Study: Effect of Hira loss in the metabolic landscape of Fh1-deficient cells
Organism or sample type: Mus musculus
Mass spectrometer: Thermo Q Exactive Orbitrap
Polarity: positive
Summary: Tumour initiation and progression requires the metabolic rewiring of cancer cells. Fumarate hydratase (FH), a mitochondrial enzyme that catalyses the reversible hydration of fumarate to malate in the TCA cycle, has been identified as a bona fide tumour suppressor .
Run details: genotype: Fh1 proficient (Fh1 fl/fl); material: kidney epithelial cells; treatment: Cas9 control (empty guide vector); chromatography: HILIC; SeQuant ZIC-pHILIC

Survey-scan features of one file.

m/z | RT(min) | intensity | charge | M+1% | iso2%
104.071 | 0.56 | 3.5e6 | - | - | -
143.081 | 0.71 | 4.9e6 | - | - | -
101.071 | 0.79 | 1.6e7 | - | - | -
74.097 | 0.79 | 4.6e6 | - | - | -
74.097 | 0.99 | 3.7e6 | - | - | -
143.081 | 1.01 | 5.4e6 | - | - | -
104.071 | 1.09 | 4.4e6 | - | - | -
95.060 | 1.09 | 3.9e6 | - | - | -
748.526 | 1.28 | 4.5e6 | 1 | 48 | -
724.527 | 1.28 | 3.7e6 | - | - | -
422.326 | 1.28 | 3.1e6 | 1 | 26 | -
436.342 | 1.30 | 2.7e7 | 1 | 30 | 5
832.584 | 1.30 | 6.6e6 | 1 | 54 | -
750.542 | 1.30 | 5.1e6 | 1 | 52 | -
818.603 | 1.30 | 4.2e6 | 1 | 51 | -
190.050 | 1.30 | 4.0e6 | 1 | 15 | -
752.556 | 1.30 | 2.8e6 | 1 | 49 | -
391.284 | 1.32 | 1.7e8 | 1 | 26 | 4
149.023 | 1.32 | 1.6e7 | 1 | 9 | -
792.587 | 1.32 | 9.4e6 | 1 | 52 | -
836.614 | 1.32 | 5.2e6 | 1 | 45 | -
87.399 | 1.32 | 4.4e6 | - | - | -
728.522 | 1.32 | 3.2e6 | 1 | 65 | -
758.568 | 1.34 | 1.2e8 | 1 | 45 | -
733.556 | 1.34 | 4.9e7 | 1 | 28 | -
730.537 | 1.34 | 3.7e7 | 1 | 43 | -
784.584 | 1.34 | 2.8e7 | 1 | 47 | -
808.584 | 1.34 | 2.6e7 | 1 | 46 | -
782.568 | 1.34 | 1.9e7 | 1 | 54 | -
810.599 | 1.34 | 1.9e7 | 1 | 46 | -
756.553 | 1.34 | 1.6e7 | 1 | 45 | -
794.604 | 1.34 | 1.5e7 | 1 | 54 | -
806.568 | 1.34 | 1.2e7 | 1 | 53 | -
834.599 | 1.34 | 1.1e7 | 1 | 47 | -
705.525 | 1.34 | 9.3e6 | - | - | -
780.553 | 1.34 | 7.8e6 | 1 | 52 | -
766.573 | 1.34 | 7.4e6 | 1 | 45 | -
744.553 | 1.34 | 6.7e6 | 1 | 51 | -
718.537 | 1.34 | 6.0e6 | 1 | 52 | -
84.284 | 1.34 | 5.4e6 | - | - | -
820.618 | 1.34 | 5.0e6 | 1 | 52 | -
690.541 | 1.34 | 4.7e6 | - | - | -
742.573 | 1.34 | 3.9e6 | - | - | -
754.537 | 1.34 | 3.3e6 | 1 | 58 | -
768.588 | 1.36 | 1.1e7 | 1 | 48 | -
772.583 | 1.36 | 9.9e6 | 1 | 46 | -
81.394 | 1.36 | 4.9e6 | - | - | -
279.159 | 1.38 | 5.0e6 | 1 | 22 | -
436.399 | 1.38 | 4.1e6 | 1 | 31 | -
760.583 | 1.40 | 1.2e8 | 1 | 44 | 12
732.553 | 1.40 | 1.1e8 | - | - | -
786.599 | 1.40 | 1.0e8 | 1 | 50 | 19
718.573 | 1.40 | 2.3e7 | 1 | 44 | 11
704.522 | 1.40 | 2.3e7 | - | - | -
744.589 | 1.40 | 1.6e7 | 1 | 46 | -
706.537 | 1.40 | 1.3e7 | 1 | 41 | 9
746.568 | 1.40 | 1.1e7 | 1 | 46 | 12
812.614 | 1.40 | 9.1e6 | 1 | 46 | -
716.558 | 1.40 | 7.3e6 | 1 | 41 | -
770.603 | 1.40 | 6.7e6 | 1 | 48 | -
84.284 | 1.40 | 5.0e6 | - | - | -
84.508 | 1.40 | 4.8e6 | - | - | -
434.384 | 1.40 | 4.7e6 | 1 | 30 | -
87.399 | 1.40 | 4.4e6 | - | - | -
774.597 | 1.40 | 3.8e6 | - | - | -
678.506 | 1.40 | 3.2e6 | 1 | 47 | 13
703.574 | 1.42 | 1.9e7 | 1 | 42 | 14
746.604 | 1.42 | 1.6e7 | 1 | 43 | 11
772.620 | 1.42 | 6.7e6 | 1 | 54 | -
796.618 | 1.42 | 5.5e6 | - | - | -
701.558 | 1.42 | 5.1e6 | 1 | 36 | -
814.629 | 1.42 | 3.9e6 | - | - | -
414.284 | 1.44 | 1.4e7 | 1 | 25 | 4
408.368 | 1.44 | 8.0e6 | 1 | 26 | -
397.258 | 1.44 | 3.9e6 | 1 | 31 | -
341.195 | 1.44 | 3.8e6 | 1 | 19 | -
391.341 | 1.44 | 3.0e6 | 1 | 25 | -
348.150 | 1.45 | 4.3e6 | 1 | 9 | -
378.160 | 1.45 | 3.2e6 | 1 | 13 | -
183.078 | 1.47 | 1.0e7 | 1 | 8 | -
522.355 | 1.47 | 7.4e6 | 1 | 28 | -
524.371 | 1.47 | 6.4e6 | 1 | 28 | 6
207.159 | 1.49 | 3.3e6 | - | - | -
318.139 | 1.49 | 3.2e6 | - | - | -
496.339 | 1.51 | 1.1e7 | 1 | 28 | 6
343.295 | 1.55 | 7.8e6 | 1 | 20 | -
318.300 | 1.55 | 5.9e6 | 1 | 20 | -
344.227 | 1.55 | 5.0e6 | - | - | -
176.074 | 1.57 | 1.4e7 | - | - | -
300.201 | 1.57 | 6.1e6 | - | - | -
239.148 | 1.57 | 4.5e6 | - | - | -
239.139 | 1.57 | 3.1e6 | - | - | -
185.097 | 1.59 | 3.4e7 | 1 | 10 | -
101.071 | 1.59 | 2.2e7 | - | - | -
110.065 | 1.59 | 1.5e7 | 1 | 8 | -
104.070 | 1.59 | 1.5e7 | - | - | -
124.087 | 1.59 | 6.8e6 | 1 | 6 | -
247.166 | 1.59 | 5.4e6 | - | - | -
95.060 | 1.59 | 5.4e6 | - | - | -
189.113 | 1.59 | 4.2e6 | 1 | 11 | -
123.096 | 1.59 | 3.6e6 | - | - | -
195.123 | 1.59 | 3.5e6 | - | - | -
171.113 | 1.61 | 3.7e7 | 1 | 9 | -
246.170 | 1.61 | 3.3e6 | 1 | 16 | -
186.123 | 1.65 | 5.0e6 | 1 | 11 | -
369.351 | 1.67 | 5.8e6 | 1 | 32 | -
212.084 | 1.67 | 2.9e6 | - | - | -
220.118 | 1.69 | 4.7e7 | 1 | 10 | 1
232.154 | 1.69 | 2.2e7 | 1 | 12 | -
274.273 | 1.69 | 6.4e6 | 1 | 17 | -
300.289 | 1.69 | 3.9e6 | - | - | -
198.087 | 1.72 | 6.1e6 | 1 | 11 | 5
212.095 | 1.76 | 4.4e8 | 1 | 7 | 5
194.084 | 1.76 | 9.9e6 | - | - | -
104.070 | 1.76 | 8.4e6 | - | - | -
273.090 | 1.76 | 6.9e6 | 1 | 20 | -
95.060 | 1.76 | 4.1e6 | - | - | -
114.091 | 1.76 | 2.9e6 | 1 | 9 | -
423.182 | 1.78 | 4.0e6 | - | - | -
234.077 | 1.80 | 7.0e6 | - | - | -
214.099 | 1.82 | 3.2e6 | - | - | -
212.105 | 1.82 | 3.0e6 | - | - | -
218.138 | 1.84 | 1.1e7 | 1 | 12 | -
112.087 | 1.92 | 5.6e6 | - | - | -
185.128 | 2.03 | 3.4e6 | 1 | 10 | -
83.060 | 2.11 | 6.1e6 | - | - | -
123.055 | 2.13 | 2.2e7 | 1 | 6 | -
136.112 | 2.25 | 2.8e6 | 1 | 11 | -
166.097 | 2.54 | 1.2e7 | 1 | 9 | -
143.082 | 2.54 | 9.6e6 | 1 | 7 | -
189.113 | 2.54 | 7.8e6 | 1 | 11 | -
703.574 | 2.54 | 4.2e6 | 1 | 41 | 12
400.244 | 2.54 | 4.1e6 | 1 | 21 | -
302.305 | 2.56 | 8.4e6 | 1 | 18 | -
101.071 | 2.58 | 1.7e7 | - | - | -
239.139 | 2.58 | 7.5e6 | 1 | 15 | -
496.339 | 2.58 | 6.6e6 | 1 | 27 | -
225.134 | 2.58 | 4.5e6 | - | - | -
262.143 | 2.58 | 4.1e6 | - | - | -
202.180 | 2.58 | 3.3e6 | - | - | -
522.355 | 2.58 | 3.1e6 | 1 | 27 | -
343.295 | 2.58 | 2.8e6 | - | - | -
123.055 | 2.60 | 1.3e8 | 1 | 6 | -
185.097 | 2.60 | 4.2e7 | - | - | -
326.378 | 2.60 | 3.3e7 | 1 | 23 | 2
124.087 | 2.60 | 3.0e7 | 1 | 7 | 1
355.063 | 2.60 | 2.7e7 | 1 | 18 | -
118.086 | 2.60 | 2.3e7 | - | - | -
298.096 | 2.60 | 2.1e7 | 1 | 11 | -
247.166 | 2.60 | 1.5e7 | - | - | -
110.065 | 2.60 | 1.3e7 | - | - | -
125.071 | 2.60 | 9.7e6 | 1 | 8 | -
229.155 | 2.60 | 7.9e6 | - | - | -
228.123 | 2.60 | 6.2e6 | - | - | -
189.123 | 2.60 | 5.3e6 | - | - | -
187.108 | 2.60 | 4.4e6 | - | - | -
167.093 | 2.60 | 4.0e6 | - | - | -
284.294 | 2.60 | 3.0e6 | - | - | -
380.173 | 2.60 | 2.8e6 | - | - | -
332.331 | 2.62 | 1.1e7 | 1 | 25 | -
246.170 | 2.62 | 8.8e6 | - | - | -
104.071 | 2.62 | 6.3e6 | - | - | -
168.066 | 2.63 | 4.4e6 | - | - | -
170.081 | 2.65 | 4.9e8 | 1 | 8 | 1
152.071 | 2.65 | 3.3e7 | 1 | 9 | -
347.140 | 2.65 | 4.0e6 | - | - | -
304.299 | 2.67 | 1.2e7 | 1 | 22 | 3
232.154 | 2.73 | 6.1e7 | 1 | 12 | 1
101.071 | 2.77 | 1.8e7 | - | - | -
112.087 | 2.77 | 1.6e7 | 1 | 5 | -
83.060 | 2.77 | 8.8e6 | - | - | -
95.060 | 2.77 | 8.5e6 | 1 | 5 | -
104.071 | 2.77 | 7.7e6 | 1 | 5 | -
143.081 | 2.77 | 6.8e6 | - | - | -
90.091 | 2.77 | 3.5e6 | - | - | -
144.982 | 2.77 | 3.1e6 | - | - | -
74.097 | 2.77 | 2.9e6 | - | - | -
120.081 | 2.79 | 2.9e6 | - | - | -
220.118 | 2.89 | 9.9e7 | 1 | 9 | 1
242.100 | 2.89 | 6.2e6 | 1 | 9 | -
104.071 | 3.04 | 5.8e6 | - | - | -
198.087 | 3.08 | 2.1e7 | 1 | 9 | 1
130.050 | 3.10 | 3.3e6 | - | - | -
136.062 | 3.14 | 3.5e6 | 1 | 7 | -
210.134 | 3.16 | 4.7e6 | 1 | 8 | -
218.138 | 3.20 | 3.3e7 | 1 | 11 | 1
132.102 | 3.22 | 3.5e6 | - | - | -
101.071 | 3.26 | 1.6e7 | - | - | -
112.087 | 3.26 | 5.2e6 | - | - | -
114.066 | 3.28 | 2.5e8 | 1 | 0 | -
227.125 | 3.28 | 2.1e7 | 1 | 8 | -
325.154 | 3.28 | 1.5e7 | 1 | 11 | 4
115.069 | 3.28 | 1.4e7 | 1 | 2 | -
130.050 | 3.28 | 3.8e6 | 1 | 6 | -
115.063 | 3.28 | 3.5e6 | 1 | 4 | -
141.066 | 3.35 | 3.6e6 | 1 | 9 | -
132.102 | 3.39 | 1.0e7 | - | - | -
104.071 | 3.41 | 4.9e6 | - | - | -
103.054 | 3.41 | 4.0e6 | - | - | -
166.080 | 3.43 | 4.3e6 | - | - | -
548.296 | 3.43 | 3.0e6 | 1 | 32 | -
377.173 | 3.45 | 5.0e6 | 1 | 19 | -
166.086 | 3.47 | 8.8e8 | 1 | 10 | -
120.081 | 3.47 | 3.0e8 | 1 | 0 | -
121.084 | 3.47 | 2.6e7 | 1 | 4 | -
207.113 | 3.47 | 9.7e6 | 1 | 13 | -
103.054 | 3.47 | 6.2e6 | 1 | 10 | -
118.065 | 3.47 | 5.5e6 | 1 | 9 | 14
149.060 | 3.47 | 4.3e6 | 1 | 13 | -
131.049 | 3.47 | 3.8e6 | 1 | 9 | -
83.060 | 3.49 | 7.8e6 | - | - | -
234.077 | 3.49 | 7.1e6 | - | - | -
190.086 | 3.49 | 4.9e6 | 1 | 13 | -
124.087 | 3.49 | 3.9e6 | - | - | -
144.081 | 3.49 | 3.8e6 | 1 | 11 | -
167.083 | 3.49 | 3.5e6 | - | - | -
104.070 | 3.64 | 5.7e6 | - | - | -
112.087 | 3.66 | 5.4e6 | - | - | -
101.071 | 3.68 | 1.5e7 | - | - | -
137.046 | 3.68 | 6.9e6 | - | - | -
86.096 | 3.70 | 9.3e6 | - | - | -
86.096 | 3.76 | 1.6e7 | - | - | -
137.046 | 3.76 | 9.1e6 | 1 | 6 | 4
83.060 | 3.76 | 7.5e6 | - | - | -
104.071 | 3.76 | 6.0e6 | - | - | -
124.087 | 3.78 | 5.3e6 | - | - | -
132.102 | 3.80 | 1.5e8 | - | - | -
86.096 | 3.87 | 6.2e7 | - | - | -
86.096 | 3.93 | 9.6e7 | 1 | 5 | -
132.102 | 3.95 | 6.9e8 | 1 | 7 | -
173.128 | 3.95 | 1.0e7 | 1 | 10 | -
86.096 | 3.97 | 9.6e7 | 1 | 5 | -
219.097 | 4.01 | 6.7e6 | - | - | -
204.123 | 4.03 | 4.6e7 | 1 | 9 | 1
130.050 | 4.10 | 1.1e7 | 1 | 6 | -
83.060 | 4.12 | 7.1e6 | - | - | -
112.087 | 4.12 | 5.0e6 | 1 | 6 | -
162.076 | 4.12 | 3.3e6 | 1 | 7 | -
124.087 | 4.16 | 5.4e6 | - | - | -
150.058 | 4.16 | 5.1e6 | - | - | -
118.082 | 4.16 | 3.7e6 | - | - | -
112.087 | 4.18 | 5.4e6 | - | - | -
112.087 | 4.20 | 5.6e6 | - | - | -
127.073 | 4.20 | 3.0e6 | - | - | -
118.086 | 4.24 | 7.8e8 | 1 | 0 | -
119.089 | 4.24 | 4.3e7 | 1 | 2 | -
112.051 | 4.24 | 4.3e6 | - | - | -
130.086 | 4.24 | 2.9e6 | - | - | -
235.165 | 4.30 | 5.2e6 | 1 | 14 | -
118.082 | 4.32 | 4.5e6 | - | - | -
112.050 | 4.33 | 4.6e6 | - | - | -
132.106 | 4.33 | 3.3e6 | - | - | -
343.189 | 4.33 | 3.3e6 | 1 | 18 | -
86.096 | 4.35 | 9.1e7 | 1 | 6 | -
132.097 | 4.35 | 3.4e6 | - | - | -
514.312 | 4.37 | 3.8e6 | 1 | 31 | -
189.087 | 4.39 | 2.8e6 | - | - | -
104.053 | 4.41 | 3.2e6 | - | - | -
133.105 | 4.45 | 1.1e7 | - | - | -
95.060 | 4.51 | 3.8e6 | - | - | -
124.087 | 4.53 | 5.2e6 | - | - | -
150.058 | 4.57 | 4.1e8 | 1 | 0 | 4
133.032 | 4.57 | 7.1e7 | 1 | 5 | 4
151.061 | 4.57 | 2.3e7 | 1 | 2 | 5
104.053 | 4.57 | 1.5e7 | 1 | 5 | 5
83.060 | 4.57 | 7.6e6 | - | - | -
361.145 | 4.57 | 5.7e6 | 1 | 14 | 10
423.182 | 4.59 | 4.5e6 | - | - | -
104.070 | 4.68 | 6.4e6 | - | - | -
95.060 | 4.70 | 4.0e6 | - | - | -
104.071 | 4.84 | 7.1e6 | - | - | -
95.060 | 4.86 | 4.4e6 | - | - | -
205.097 | 4.90 | 8.2e7 | 1 | 12 | -
188.071 | 4.90 | 4.4e7 | 1 | 12 | -
416.184 | 4.92 | 8.2e6 | 1 | 20 | 5
124.087 | 4.92 | 6.5e6 | - | - | -
139.050 | 4.96 | 3.8e6 | - | - | -
101.071 | 4.97 | 2.5e7 | 1 | 4 | -
112.087 | 4.97 | 1.2e7 | - | - | -
104.071 | 4.97 | 1.1e7 | - | - | -
83.060 | 4.97 | 1.1e7 | - | - | -
143.081 | 4.97 | 6.2e6 | - | - | -
123.055 | 4.97 | 6.0e6 | - | - | -
125.071 | 4.97 | 3.6e6 | 1 | 8 | -
79.021 | 5.01 | 2.8e6 | - | - | -
139.050 | 5.07 | 3.0e6 | - | - | -
95.060 | 5.21 | 4.3e6 | - | - | -
104.071 | 5.23 | 8.2e6 | - | - | -
143.081 | 5.27 | 5.8e6 | - | - | -
126.136 | 5.29 | 5.7e6 | - | - | -
148.097 | 5.29 | 3.1e6 | 1 | 8 | -
72.081 | 5.38 | 1.4e7 | - | - | -
95.060 | 5.38 | 4.2e6 | - | - | -
194.084 | 5.40 | 9.0e6 | - | - | -
171.113 | 5.44 | 2.1e7 | - | - | -
83.060 | 5.44 | 8.1e6 | - | - | -
124.087 | 5.44 | 5.3e6 | - | - | -
119.090 | 5.50 | 1.5e7 | 1 | 4 | -
72.081 | 5.54 | 3.2e7 | - | - | -
112.087 | 5.54 | 5.0e6 | - | - | -
83.060 | 5.56 | 7.6e6 | - | - | -
118.086 | 5.58 | 3.1e8 | 1 | 6 | -
72.081 | 5.58 | 3.4e7 | 1 | 5 | -
80.131 | 5.58 | 1.2e7 | - | - | -
500.296 | 5.58 | 3.8e6 | 1 | 28 | -
80.131 | 5.60 | 1.6e7 | 1 | 4 | -
130.086 | 5.60 | 2.8e6 | 1 | 12 | -
126.136 | 5.62 | 9.7e7 | - | - | -
104.071 | 5.62 | 5.6e6 | - | - | -
159.113 | 5.62 | 5.1e6 | - | - | -
124.087 | 5.62 | 4.5e6 | - | - | -
80.131 | 5.66 | 1.4e7 | 1 | 5 | -
127.140 | 5.67 | 5.3e6 | - | - | -
80.131 | 5.75 | 1.1e7 | - | - | -
244.094 | 5.77 | 1.7e7 | 1 | 7 | 2
83.060 | 5.77 | 7.7e6 | - | - | -
70.065 | 5.81 | 6.8e6 | - | - | -
95.060 | 5.83 | 3.5e6 | - | - | -
95.060 | 5.89 | 4.5e6 | - | - | -
116.071 | 5.91 | 7.2e8 | - | - | -
83.060 | 5.91 | 9.1e6 | - | - | -
112.087 | 5.91 | 7.7e6 | - | - | -
90.091 | 5.91 | 3.2e6 | - | - | -
116.067 | 6.04 | 8.7e6 | - | - | -
117.067 | 6.06 | 4.7e6 | - | - | -
231.134 | 6.06 | 3.6e6 | - | - | -
116.071 | 6.10 | 1.2e9 | 1 | 0 | -
117.074 | 6.10 | 7.1e7 | 1 | 3 | -
70.065 | 6.10 | 1.9e7 | 1 | 7 | -
157.097 | 6.10 | 6.6e6 | - | - | -
498.280 | 6.12 | 2.9e6 | 1 | 29 | -
116.071 | 6.18 | 1.0e9 | - | - | -
101.071 | 6.18 | 1.4e7 | - | - | -
327.158 | 6.20 | 1.9e7 | - | - | -
116.075 | 6.24 | 5.0e6 | - | - | -
95.060 | 6.24 | 3.5e6 | - | - | -
112.087 | 6.26 | 6.1e6 | - | - | -
70.065 | 6.28 | 8.9e6 | - | - | -
101.071 | 6.35 | 1.6e7 | - | - | -
112.087 | 6.35 | 7.7e6 | - | - | -
143.081 | 6.37 | 6.8e6 | - | - | -
104.071 | 6.39 | 4.8e6 | - | - | -
125.071 | 6.43 | 3.3e6 | - | - | -
146.081 | 6.49 | 3.1e6 | 1 | 8 | -
104.071 | 6.53 | 6.0e6 | 1 | 5 | -
143.081 | 6.63 | 9.5e6 | 1 | 7 | -
101.071 | 6.72 | 2.1e7 | 1 | 5 | -
170.092 | 6.72 | 1.6e7 | 1 | 7 | -
143.081 | 6.72 | 1.0e7 | - | - | -
83.060 | 6.72 | 9.8e6 | - | - | -
112.087 | 6.72 | 8.5e6 | - | - | -
423.182 | 6.72 | 7.5e6 | 1 | 16 | 9
95.060 | 6.72 | 5.5e6 | - | - | -
79.021 | 6.72 | 3.1e6 | - | - | -
124.087 | 6.76 | 7.7e6 | - | - | -
128.070 | 6.80 | 2.9e6 | 1 | 7 | -
445.164 | 6.82 | 3.4e6 | 1 | 16 | 11
393.168 | 6.88 | 5.5e6 | 1 | 16 | 5
234.077 | 6.90 | 1.3e7 | - | - | -
212.087 | 6.90 | 3.2e6 | - | - | -
136.076 | 6.92 | 1.6e7 | - | - | -
83.060 | 6.92 | 7.5e6 | - | - | -
104.070 | 6.92 | 4.5e6 | - | - | -
212.084 | 6.95 | 3.4e6 | - | - | -
165.054 | 6.97 | 2.6e7 | 1 | 9 | -
112.087 | 6.99 | 4.8e6 | - | - | -
383.217 | 6.99 | 3.0e6 | - | - | -
162.112 | 7.03 | 9.1e7 | 1 | 7 | 1
182.081 | 7.05 | 1.7e8 | 1 | 10 | -
136.076 | 7.05 | 1.9e7 | 1 | 8 | -
123.044 | 7.05 | 7.4e6 | 1 | 8 | -
147.044 | 7.05 | 3.7e6 | 1 | 10 | -
119.049 | 7.09 | 4.3e6 | - | - | -
116.070 | 7.17 | 8.6e6 | - | - | -
119.049 | 7.17 | 3.4e6 | - | - | -
146.117 | 7.20 | 2.3e7 | 1 | 7 | -
123.044 | 7.22 | 4.3e6 | - | - | -
104.070 | 7.26 | 2.8e6 | - | - | -
183.086 | 7.61 | 4.0e6 | - | - | -
719.056 | 7.67 | 3.5e6 | - | - | -
709.071 | 7.69 | 7.6e6 | - | - | -
499.056 | 7.69 | 3.4e6 | - | - | -
444.056 | 7.69 | 2.9e6 | - | - | -
338.049 | 7.71 | 3.2e6 | - | - | -
713.065 | 7.73 | 1.9e7 | 1 | 9 | 78
711.068 | 7.73 | 1.6e7 | 1 | 11 | -
717.059 | 7.73 | 8.5e6 | - | - | -
501.053 | 7.73 | 2.8e6 | - | - | -
446.053 | 7.75 | 3.1e6 | - | - | -
205.068 | 7.82 | 4.9e6 | 1 | 7 | -
112.087 | 7.82 | 2.9e6 | - | - | -
400.243 | 7.86 | 2.8e6 | - | - | -
101.071 | 7.88 | 2.7e7 | 1 | 4 | -
83.060 | 7.88 | 1.0e7 | - | - | -
95.060 | 7.88 | 8.2e6 | - | - | -
124.087 | 7.88 | 7.5e6 | - | - | -
166.097 | 7.88 | 6.4e6 | - | - | -
143.081 | 7.88 | 6.3e6 | - | - | -
125.071 | 7.88 | 3.8e6 | 1 | 7 | -
170.092 | 7.88 | 3.7e6 | - | - | -
